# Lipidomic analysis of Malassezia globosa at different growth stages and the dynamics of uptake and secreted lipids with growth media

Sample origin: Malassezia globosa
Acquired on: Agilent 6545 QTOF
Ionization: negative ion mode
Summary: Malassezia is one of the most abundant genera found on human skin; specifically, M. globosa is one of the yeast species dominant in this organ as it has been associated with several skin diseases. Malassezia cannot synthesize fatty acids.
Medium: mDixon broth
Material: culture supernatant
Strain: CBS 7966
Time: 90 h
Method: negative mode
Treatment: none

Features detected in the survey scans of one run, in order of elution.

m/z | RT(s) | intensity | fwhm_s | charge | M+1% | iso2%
261.004 | 1282 | 1.4e3 | 4 | - | - | -
144.052 | 1282 | 1.1e3 | 11 | - | - | -
165.002 | 1282 | 9.6e2 | 3 | - | - | -
458.318 | 1283 | 1.8e3 | 3 | - | - | -
447.314 | 1283 | 1.8e3 | 13 | - | - | -
275.056 | 1283 | 1.3e3 | 6 | - | - | -
428.272 | 1283 | 1.2e3 | 5 | - | - | -
769.621 | 1283 | 1.2e3 | 6 | 1 | 51 | -
313.218 | 1283 | 1.2e3 | 4 | - | - | -
202.999 | 1283 | 9.5e2 | 7 | - | - | -
487.364 | 1283 | 1.5e3 | 5 | - | - | -
115.002 | 1283 | 1.3e3 | 12 | - | - | -
413.310 | 1283 | 1.3e3 | 6 | - | - | -
414.311 | 1283 | 1.1e3 | 11 | - | - | -
191.001 | 1283 | 2.0e3 | 4 | - | - | -
205.015 | 1283 | 1.1e3 | 3 | - | - | -
274.060 | 1283 | 1.0e3 | 6 | - | - | -
201.056 | 1284 | 1.2e3 | 4 | - | - | -
399.313 | 1284 | 9.9e2 | 8 | - | - | -
509.317 | 1284 | 1.4e3 | 5 | - | - | -
114.006 | 1284 | 1.0e3 | 11 | - | - | -
128.002 | 1284 | 1.2e3 | 2 | - | - | -
161.004 | 1285 | 9.5e2 | 4 | - | - | -
205.053 | 1286 | 1.1e3 | 2 | - | - | -
185.010 | 1288 | 1.1e3 | 2 | - | - | -
593.131 | 1289 | 1.4e3 | 3 | - | - | -
501.307 | 1289 | 1.1e3 | 11 | - | - | -
415.316 | 1291 | 1.6e3 | 13 | - | - | -
203.016 | 1291 | 1.3e3 | 2 | - | - | -
755.531 | 1293 | 1.1e3 | 5 | - | - | -
284.269 | 1293 | 1.0e3 | 9 | - | - | -
558.333 | 1294 | 1.0e3 | 7 | - | - | -
162.007 | 1294 | 9.3e2 | 4 | - | - | -
133.009 | 1295 | 1.7e3 | 6 | - | - | -
216.016 | 1297 | 9.6e2 | 7 | - | - | -
157.011 | 1298 | 1.2e3 | 7 | - | - | -
326.189 | 1298 | 1.5e3 | 8 | - | - | -
559.325 | 1300 | 9.8e2 | 7 | - | - | -
501.308 | 1301 | 1.2e3 | 11 | - | - | -
1834.428 | 1301 | 1.2e3 | 4 | 1 | 102 | -
429.301 | 1301 | 9.7e2 | 3 | - | - | -
203.017 | 1302 | 1.4e3 | 2 | - | - | -
239.060 | 1302 | 2.4e3 | 7 | - | - | -
313.079 | 1302 | 1.9e3 | 6 | - | - | -
415.318 | 1302 | 1.8e3 | 17 | - | - | -
1019.718 | 1302 | 1.3e3 | 3 | 1 | 68 | -
104.020 | 1302 | 9.4e2 | 3 | - | - | -
443.319 | 1303 | 9.9e2 | 13 | - | - | -
381.233 | 1304 | 9.9e2 | 3 | - | - | -
104.997 | 1304 | 1.8e3 | 3 | - | - | -
102.005 | 1304 | 1.4e3 | 8 | - | - | -
755.625 | 1305 | 1.7e3 | 29 | - | - | -
146.012 | 1305 | 1.3e3 | 8 | - | - | -
558.316 | 1305 | 9.6e2 | 15 | - | - | -
335.013 | 1305 | 1.1e3 | 6 | - | - | -
104.001 | 1306 | 1.1e3 | 8 | - | - | -
143.901 | 1307 | 2.6e3 | 15 | - | - | -
513.329 | 1307 | 9.5e2 | 13 | - | - | -
157.015 | 1308 | 1.2e3 | 7 | - | - | -
297.048 | 1308 | 1.6e3 | 5 | - | - | -
1527.356 | 1308 | 1.8e3 | 6 | - | - | -
136.891 | 1308 | 9.2e2 | 3 | - | - | -
1642.350 | 1309 | 1.9e3 | 5 | 1 | 107 | 87
175.003 | 1310 | 1.7e3 | 2 | - | - | -
1641.352 | 1310 | 1.6e3 | 5 | - | - | -
1645.346 | 1310 | 1.3e3 | 5 | 1 | 70 | 39
219.028 | 1310 | 9.3e2 | 2 | - | - | -
234.026 | 1311 | 1.2e3 | 10 | - | - | -
312.173 | 1311 | 9.4e2 | 17 | - | - | -
115.002 | 1312 | 1.0e3 | 5 | - | - | -
248.971 | 1312 | 1.4e3 | 3 | - | - | -
461.330 | 1313 | 1.1e3 | 6 | - | - | -
118.996 | 1313 | 1.3e3 | 3 | - | - | -
490.317 | 1313 | 1.2e3 | 13 | - | - | -
532.319 | 1313 | 1.1e3 | 8 | - | - | -
559.326 | 1313 | 9.3e2 | 6 | - | - | -
340.204 | 1314 | 1.3e3 | 2 | - | - | -
294.183 | 1315 | 1.0e3 | 3 | - | - | -
559.312 | 1315 | 9.6e2 | 6 | - | - | -
207.011 | 1315 | 1.0e3 | 11 | - | - | -
843.747 | 1315 | 1.5e3 | 6 | 1 | 54 | -
116.928 | 1316 | 1.7e3 | 11 | - | - | -
982.990 | 1316 | 1.7e3 | 2 | - | - | -
955.972 | 1316 | 1.5e3 | 11 | - | - | -
825.630 | 1316 | 1.3e3 | 27 | 1 | 55 | -
255.234 | 1317 | 1.0e3 | 13 | - | - | -
190.019 | 1318 | 1.6e3 | 3 | - | - | -
531.318 | 1318 | 1.9e3 | 31 | - | - | -
462.313 | 1318 | 1.5e3 | 12 | - | - | -
163.004 | 1319 | 1.2e3 | 8 | - | - | -
139.007 | 1319 | 2.0e3 | 2 | - | - | -
415.319 | 1319 | 1.2e3 | 4 | - | - | -
312.174 | 1319 | 1.0e3 | 4 | - | - | -
516.324 | 1320 | 1.7e3 | 24 | - | - | -
542.320 | 1321 | 1.0e3 | 3 | - | - | -
112.007 | 1322 | 1.1e3 | 24 | - | - | -
202.998 | 1322 | 9.7e2 | 4 | - | - | -
721.456 | 1322 | 9.8e2 | 11 | 1 | 43 | -
128.998 | 1323 | 1.4e3 | 9 | - | - | -
272.985 | 1323 | 9.6e2 | 5 | - | - | -
224.029 | 1323 | 9.7e2 | 6 | - | - | -
755.532 | 1323 | 9.5e2 | 11 | - | - | -
115.002 | 1323 | 2.3e3 | 7 | - | - | -
415.309 | 1323 | 1.9e3 | 11 | - | - | -
413.309 | 1323 | 1.8e3 | 8 | - | - | -
509.318 | 1323 | 1.5e3 | 6 | - | - | -
144.052 | 1323 | 1.2e3 | 11 | - | - | -
205.053 | 1323 | 1.2e3 | 14 | - | - | -
444.322 | 1323 | 1.1e3 | 9 | - | - | -
304.052 | 1323 | 1.1e3 | 4 | - | - | -
1529.356 | 1324 | 2.0e3 | 5 | 1 | 103 | 83
446.320 | 1324 | 1.8e3 | 7 | - | - | -
567.382 | 1324 | 1.3e3 | 5 | - | - | -
1173.764 | 1324 | 1.1e3 | 4 | - | - | -
430.304 | 1324 | 1.0e3 | 6 | - | - | -
414.312 | 1324 | 1.0e3 | 7 | - | - | -
247.062 | 1324 | 9.7e2 | 10 | - | - | -
161.004 | 1324 | 9.4e2 | 12 | - | - | -
275.056 | 1324 | 1.7e3 | 7 | - | - | -
431.301 | 1324 | 1.6e3 | 5 | - | - | -
429.303 | 1324 | 1.5e3 | 7 | - | - | -
399.313 | 1324 | 1.4e3 | 11 | - | - | -
713.623 | 1324 | 1.4e3 | 4 | 1 | 49 | -
1527.355 | 1324 | 1.3e3 | 5 | - | - | -
448.316 | 1324 | 1.0e3 | 6 | - | - | -
566.382 | 1324 | 2.1e3 | 5 | - | - | -
186.007 | 1324 | 1.9e3 | 11 | - | - | -
460.332 | 1324 | 1.4e3 | 3 | - | - | -
260.008 | 1324 | 1.3e3 | 4 | - | - | -
201.056 | 1324 | 1.0e3 | 6 | - | - | -
202.002 | 1324 | 9.3e2 | 4 | - | - | -
290.055 | 1325 | 2.4e3 | 6 | - | - | -
487.363 | 1325 | 2.0e3 | 8 | 1 | 35 | -
232.013 | 1325 | 1.9e3 | 10 | - | - | -
607.460 | 1325 | 1.2e3 | 6 | - | - | -
274.060 | 1325 | 1.1e3 | 5 | - | - | -
528.453 | 1325 | 1.1e3 | 7 | - | - | -
185.010 | 1325 | 1.0e3 | 4 | - | - | -
1528.356 | 1325 | 2.2e3 | 5 | - | - | -
416.325 | 1325 | 2.1e3 | 10 | - | - | -
371.067 | 1325 | 1.8e3 | 5 | - | - | -
104.021 | 1325 | 1.5e3 | 5 | - | - | -
529.464 | 1325 | 1.4e3 | 4 | - | - | -
783.565 | 1325 | 1.1e3 | 10 | - | - | -
132.867 | 1325 | 1.0e3 | 10 | - | - | -
460.317 | 1325 | 2.6e3 | 6 | - | - | -
474.316 | 1325 | 1.9e3 | 10 | - | - | -
203.000 | 1325 | 1.1e3 | 5 | - | - | -
530.468 | 1325 | 9.8e2 | 3 | - | - | -
248.961 | 1325 | 9.8e2 | 7 | - | - | -
145.049 | 1326 | 2.4e3 | 6 | - | - | -
500.365 | 1326 | 2.1e3 | 5 | - | - | -
453.291 | 1326 | 2.0e3 | 6 | - | - | -
261.004 | 1326 | 1.4e3 | 6 | - | - | -
191.000 | 1326 | 1.4e3 | 6 | - | - | -
313.218 | 1326 | 1.3e3 | 7 | - | - | -
105.017 | 1327 | 2.5e3 | 8 | - | - | -
418.326 | 1327 | 1.6e3 | 9 | 1 | 43 | -
813.601 | 1327 | 1.2e3 | 15 | - | - | -
415.322 | 1327 | 2.0e3 | 11 | - | - | -
114.006 | 1328 | 1.3e3 | 10 | - | - | -
559.313 | 1331 | 9.9e2 | 10 | - | - | -
955.974 | 1331 | 1.1e3 | 5 | - | - | -
240.061 | 1331 | 1.1e3 | 5 | - | - | -
1056.727 | 1331 | 9.4e2 | 6 | 2 | 76 | -
147.009 | 1332 | 1.5e3 | 2 | - | - | -
190.019 | 1333 | 1.5e3 | 2 | - | - | -
415.322 | 1333 | 1.0e3 | 2 | - | - | -
248.960 | 1335 | 1.1e3 | 2 | - | - | -
415.317 | 1335 | 1.3e3 | 4 | - | - | -
202.019 | 1336 | 1.6e3 | 2 | - | - | -
462.313 | 1336 | 1.3e3 | 7 | - | - | -
532.318 | 1336 | 1.0e3 | 14 | - | - | -
118.899 | 1336 | 9.3e2 | 6 | - | - | -
490.316 | 1337 | 9.9e2 | 12 | - | - | -
558.330 | 1338 | 1.1e3 | 11 | - | - | -
415.313 | 1338 | 1.3e3 | 2 | - | - | -
116.928 | 1340 | 1.5e3 | 8 | - | - | -
593.132 | 1341 | 1.0e3 | 10 | - | - | -
1027.869 | 1343 | 9.9e2 | 9 | - | - | -
1606.372 | 1344 | 1.5e3 | 6 | - | - | -
1718.368 | 1344 | 2.4e3 | 4 | - | - | -
1601.375 | 1344 | 2.0e3 | 5 | - | - | -
147.009 | 1344 | 1.7e3 | 6 | - | - | -
1715.369 | 1344 | 1.7e3 | 5 | - | - | -
149.005 | 1344 | 1.2e3 | 3 | - | - | -
371.067 | 1344 | 1.6e3 | 4 | - | - | -
415.308 | 1345 | 1.8e3 | 2 | - | - | -
1607.369 | 1345 | 1.0e3 | 5 | 1 | 87 | -
813.594 | 1345 | 9.5e2 | 2 | - | - | -
1716.369 | 1345 | 2.2e3 | 5 | 1 | 102 | -
1719.367 | 1345 | 1.6e3 | 5 | 1 | 64 | 39
235.023 | 1345 | 1.0e3 | 13 | - | - | -
175.004 | 1346 | 2.0e3 | 2 | - | - | -
297.047 | 1346 | 1.6e3 | 8 | - | - | -
813.601 | 1346 | 1.4e3 | 2 | - | - | -
326.188 | 1346 | 1.2e3 | 2 | - | - | -
234.026 | 1349 | 9.7e2 | 21 | - | - | -
129.021 | 1349 | 1.2e3 | 2 | - | - | -
558.335 | 1349 | 9.6e2 | 13 | - | - | -
248.971 | 1350 | 1.1e3 | 6 | - | - | -
805.986 | 1350 | 9.9e2 | 6 | - | - | -
516.324 | 1350 | 1.8e3 | 12 | - | - | -
174.007 | 1350 | 1.6e3 | 4 | - | - | -
104.001 | 1350 | 1.1e3 | 2 | - | - | -
162.007 | 1350 | 9.3e2 | 6 | - | - | -
415.316 | 1351 | 1.7e3 | 5 | - | - | -
460.334 | 1352 | 1.1e3 | 5 | - | - | -
157.015 | 1352 | 1.3e3 | 4 | - | - | -
501.308 | 1353 | 1.1e3 | 33 | - | - | -
531.318 | 1354 | 1.9e3 | 26 | - | - | -
203.016 | 1355 | 1.5e3 | 8 | - | - | -
462.314 | 1355 | 1.2e3 | 16 | - | - | -
186.956 | 1355 | 1.0e3 | 7 | - | - | -
428.308 | 1355 | 9.3e2 | 13 | - | - | -
146.012 | 1355 | 1.1e3 | 11 | - | - | -
118.997 | 1356 | 1.2e3 | 4 | - | - | -
490.318 | 1356 | 1.1e3 | 22 | - | - | -
156.014 | 1356 | 1.2e3 | 2 | - | - | -
142.924 | 1357 | 1.0e3 | 2 | - | - | -
825.630 | 1358 | 1.4e3 | 6 | - | - | -
532.317 | 1358 | 1.1e3 | 3 | - | - | -
488.368 | 1358 | 9.7e2 | 3 | - | - | -
309.174 | 1358 | 9.4e2 | 11 | - | - | -
1983.473 | 1358 | 1.0e3 | 5 | 1 | 61 | -
461.329 | 1360 | 1.8e3 | 8 | - | - | -
416.324 | 1361 | 2.2e3 | 13 | - | - | -
415.322 | 1361 | 2.0e3 | 6 | - | - | -
261.005 | 1361 | 1.1e3 | 2 | - | - | -
474.316 | 1361 | 2.4e3 | 11 | 1 | 34 | -
232.013 | 1361 | 2.0e3 | 10 | - | - | -
415.307 | 1361 | 1.4e3 | 4 | - | - | -
414.311 | 1361 | 1.3e3 | 12 | - | - | -
1094.238 | 1361 | 1.1e3 | 4 | 1 | 73 | -
527.449 | 1361 | 2.2e3 | 9 | - | - | -
487.360 | 1361 | 1.7e3 | 4 | - | - | -
713.622 | 1361 | 1.4e3 | 6 | 1 | 61 | -
149.009 | 1361 | 1.3e3 | 3 | - | - | -
1604.375 | 1362 | 2.2e3 | 6 | 1 | 89 | -
112.006 | 1362 | 1.7e3 | 1 | - | - | -
274.060 | 1362 | 1.4e3 | 4 | - | - | -
1823.435 | 1362 | 1.0e3 | 4 | 1 | 72 | -
1530.355 | 1362 | 9.9e2 | 8 | 1 | 84 | -
165.001 | 1362 | 9.6e2 | 6 | - | - | -
247.062 | 1362 | 9.4e2 | 7 | - | - | -
217.055 | 1362 | 9.3e2 | 3 | - | - | -
509.318 | 1362 | 2.1e3 | 7 | 1 | 47 | -
1602.376 | 1362 | 1.8e3 | 7 | - | - | -
304.051 | 1362 | 1.4e3 | 6 | - | - | -
104.021 | 1362 | 1.3e3 | 10 | - | - | -
241.057 | 1362 | 1.2e3 | 8 | - | - | -
764.603 | 1362 | 1.1e3 | 6 | - | - | -
453.290 | 1362 | 2.5e3 | 9 | 1 | 36 | 24
500.365 | 1362 | 2.2e3 | 7 | - | - | -
452.296 | 1362 | 1.7e3 | 11 | - | - | -
201.055 | 1362 | 1.1e3 | 8 | - | - | -
129.004 | 1362 | 1.0e3 | 6 | - | - | -
471.334 | 1362 | 9.8e2 | 10 | - | - | -
444.322 | 1363 | 1.7e3 | 8 | - | - | -
240.060 | 1363 | 1.5e3 | 5 | - | - | -
289.059 | 1363 | 1.2e3 | 5 | - | - | -
114.005 | 1363 | 1.2e3 | 6 | - | - | -
543.443 | 1363 | 1.0e3 | 5 | - | - | -
1603.373 | 1363 | 2.6e3 | 5 | - | - | -
371.067 | 1363 | 2.0e3 | 7 | - | - | -
607.461 | 1363 | 1.4e3 | 6 | 1 | 49 | -
399.313 | 1363 | 1.4e3 | 9 | - | - | -
265.052 | 1363 | 1.3e3 | 6 | - | - | -
147.009 | 1363 | 1.0e3 | 5 | - | - | -
202.002 | 1363 | 1.0e3 | 5 | - | - | -
783.567 | 1363 | 9.9e2 | 6 | - | - | -
191.000 | 1363 | 2.2e3 | 3 | - | - | -
529.464 | 1363 | 2.0e3 | 5 | 1 | 45 | -
557.347 | 1363 | 1.1e3 | 4 | - | - | -
284.269 | 1363 | 9.9e2 | 12 | - | - | -
144.052 | 1364 | 1.6e3 | 7 | - | - | -
305.048 | 1364 | 1.6e3 | 5 | - | - | -
412.312 | 1364 | 1.3e3 | 9 | - | - | -
1528.354 | 1364 | 1.1e3 | 6 | 1 | 131 | -
200.059 | 1364 | 9.3e2 | 10 | - | - | -
115.002 | 1364 | 1.9e3 | 6 | - | - | -
429.303 | 1364 | 1.8e3 | 8 | - | - | -
431.301 | 1364 | 1.4e3 | 8 | - | - | -
1601.375 | 1364 | 1.3e3 | 6 | - | - | -
161.004 | 1364 | 9.8e2 | 10 | - | - | -
177.001 | 1364 | 9.5e2 | 7 | - | - | -
418.326 | 1364 | 2.0e3 | 8 | - | - | -
128.002 | 1364 | 1.8e3 | 6 | - | - | -
399.294 | 1364 | 1.2e3 | 8 | - | - | -
134.894 | 1365 | 2.0e3 | 6 | - | - | -
275.057 | 1365 | 1.7e3 | 5 | - | - | -
567.381 | 1365 | 1.5e3 | 7 | - | - | -
260.008 | 1365 | 1.4e3 | 6 | - | - | -
248.961 | 1365 | 1.2e3 | 3 | - | - | -
233.009 | 1365 | 2.5e3 | 12 | - | - | -
487.364 | 1365 | 2.0e3 | 3 | - | - | -
313.218 | 1365 | 1.5e3 | 6 | - | - | -
460.333 | 1365 | 1.3e3 | 2 | - | - | -
264.057 | 1365 | 1.3e3 | 3 | - | - | -
294.181 | 1365 | 1.0e3 | 8 | - | - | -
248.972 | 1365 | 9.4e2 | 3 | - | - | -
446.320 | 1366 | 2.0e3 | 11 | - | - | -
261.004 | 1366 | 1.5e3 | 10 | - | - | -
415.324 | 1366 | 1.9e3 | 5 | - | - | -
502.365 | 1366 | 1.7e3 | 7 | - | - | -
995.880 | 1366 | 1.4e3 | 5 | - | - | -
528.453 | 1366 | 9.8e2 | 9 | - | - | -
415.308 | 1366 | 2.3e3 | 4 | - | - | -
413.309 | 1366 | 2.3e3 | 11 | - | - | -
205.053 | 1366 | 1.6e3 | 10 | - | - | -
132.868 | 1366 | 1.5e3 | 10 | - | - | -
769.623 | 1366 | 1.1e3 | 10 | - | - | -
202.019 | 1367 | 1.2e3 | 5 | - | - | -
134.865 | 1367 | 1.7e3 | 3 | - | - | -
996.883 | 1367 | 1.1e3 | 6 | - | - | -
309.175 | 1368 | 1.0e3 | 22 | - | - | -
160.008 | 1368 | 9.6e2 | 2 | - | - | -
132.013 | 1368 | 1.4e3 | 9 | - | - | -
102.005 | 1369 | 1.2e3 | 8 | - | - | -
572.312 | 1369 | 1.1e3 | 5 | - | - | -
559.315 | 1369 | 1.1e3 | 10 | - | - | -
490.316 | 1370 | 1.0e3 | 23 | - | - | -
755.626 | 1370 | 2.0e3 | 13 | - | - | -
203.000 | 1371 | 1.2e3 | 8 | - | - | -
104.001 | 1371 | 9.3e2 | 9 | - | - | -
518.323 | 1372 | 1.1e3 | 7 | - | - | -
218.929 | 1374 | 1.2e3 | 6 | - | - | -
142.925 | 1374 | 9.2e2 | 21 | - | - | -
487.352 | 1374 | 1.7e3 | 3 | - | - | -
559.323 | 1374 | 9.6e2 | 5 | - | - | -
326.189 | 1375 | 1.3e3 | 6 | - | - | -
255.234 | 1375 | 1.0e3 | 7 | - | - | -
415.312 | 1375 | 1.6e3 | 6 | - | - | -
1680.392 | 1376 | 1.6e3 | 5 | 1 | 81 | -
247.060 | 1376 | 1.1e3 | 2 | - | - | -
559.313 | 1376 | 9.6e2 | 3 | - | - | -
1789.388 | 1377 | 1.5e3 | 4 | 1 | 125 | -
156.014 | 1377 | 1.5e3 | 3 | - | - | -
371.067 | 1377 | 1.0e3 | 8 | - | - | -
1791.386 | 1378 | 2.1e3 | 6 | 1 | 94 | 81
1675.393 | 1378 | 1.7e3 | 5 | - | - | -
559.319 | 1378 | 1.1e3 | 20 | - | - | -
257.937 | 1378 | 1.0e3 | 11 | - | - | -
501.306 | 1379 | 1.2e3 | 2 | - | - | -
248.961 | 1379 | 9.3e2 | 10 | - | - | -
415.317 | 1379 | 1.8e3 | 6 | 1 | 43 | -
294.182 | 1381 | 1.0e3 | 2 | - | - | -
321.211 | 1381 | 9.3e2 | 6 | - | - | -
143.901 | 1382 | 2.2e3 | 5 | - | - | -
501.320 | 1383 | 9.7e2 | 3 | - | - | -
248.961 | 1383 | 9.6e2 | 6 | - | - | -
516.324 | 1383 | 1.7e3 | 21 | - | - | -
116.920 | 1384 | 9.7e2 | 2 | - | - | -
573.309 | 1384 | 9.6e2 | 30 | - | - | -
415.311 | 1385 | 1.8e3 | 3 | - | - | -
224.029 | 1385 | 9.4e2 | 3 | - | - | -
490.311 | 1385 | 1.1e3 | 5 | - | - | -
533.313 | 1386 | 1.1e3 | 4 | - | - | -
531.318 | 1387 | 2.0e3 | 28 | - | - | -
415.321 | 1387 | 1.7e3 | 7 | - | - | -
147.009 | 1388 | 1.4e3 | 3 | - | - | -
517.321 | 1388 | 1.6e3 | 15 | - | - | -
825.630 | 1388 | 1.1e3 | 20 | - | - | -
118.996 | 1389 | 1.1e3 | 11 | - | - | -
116.928 | 1390 | 1.5e3 | 10 | - | - | -
146.012 | 1390 | 1.3e3 | 3 | - | - | -
530.321 | 1391 | 1.7e3 | 10 | - | - | -
207.010 | 1391 | 1.2e3 | 5 | - | - | -
163.003 | 1391 | 1.0e3 | 5 | - | - | -
501.308 | 1392 | 1.1e3 | 15 | - | - | -
471.382 | 1392 | 1.7e3 | 32 | - | - | -
490.319 | 1392 | 1.1e3 | 6 | - | - | -
309.175 | 1392 | 9.4e2 | 7 | - | - | -
312.173 | 1392 | 1.0e3 | 6 | - | - | -
513.329 | 1392 | 1.0e3 | 24 | - | - | -
542.320 | 1393 | 1.1e3 | 5 | - | - | -
431.302 | 1395 | 1.4e3 | 9 | - | - | -
413.310 | 1395 | 2.4e3 | 10 | - | - | -
418.326 | 1395 | 1.8e3 | 9 | - | - | -
272.985 | 1395 | 1.1e3 | 12 | - | - | -
500.365 | 1396 | 2.1e3 | 8 | - | - | -
275.056 | 1396 | 1.3e3 | 2 | - | - | -
567.381 | 1396 | 1.3e3 | 8 | - | - | -
453.290 | 1396 | 2.5e3 | 10 | 1 | 39 | 30
233.010 | 1396 | 2.3e3 | 11 | - | - | -
415.313 | 1396 | 1.9e3 | 10 | - | - | -
265.052 | 1396 | 1.8e3 | 8 | - | - | -
190.004 | 1396 | 1.4e3 | 4 | - | - | -
200.059 | 1396 | 1.1e3 | 11 | - | - | -
298.048 | 1396 | 9.8e2 | 8 | - | - | -
1678.392 | 1396 | 1.9e3 | 7 | 1 | 77 | -
304.051 | 1396 | 1.6e3 | 6 | - | - | -
220.053 | 1396 | 1.3e3 | 2 | - | - | -
177.001 | 1396 | 1.1e3 | 5 | - | - | -
504.303 | 1396 | 1.0e3 | 3 | - | - | -
173.061 | 1397 | 1.6e3 | 3 | - | - | -
264.055 | 1397 | 1.4e3 | 4 | - | - | -
1675.393 | 1397 | 1.3e3 | 6 | - | - | -
1604.373 | 1397 | 1.2e3 | 7 | 1 | 84 | 56
240.061 | 1397 | 1.1e3 | 10 | - | - | -
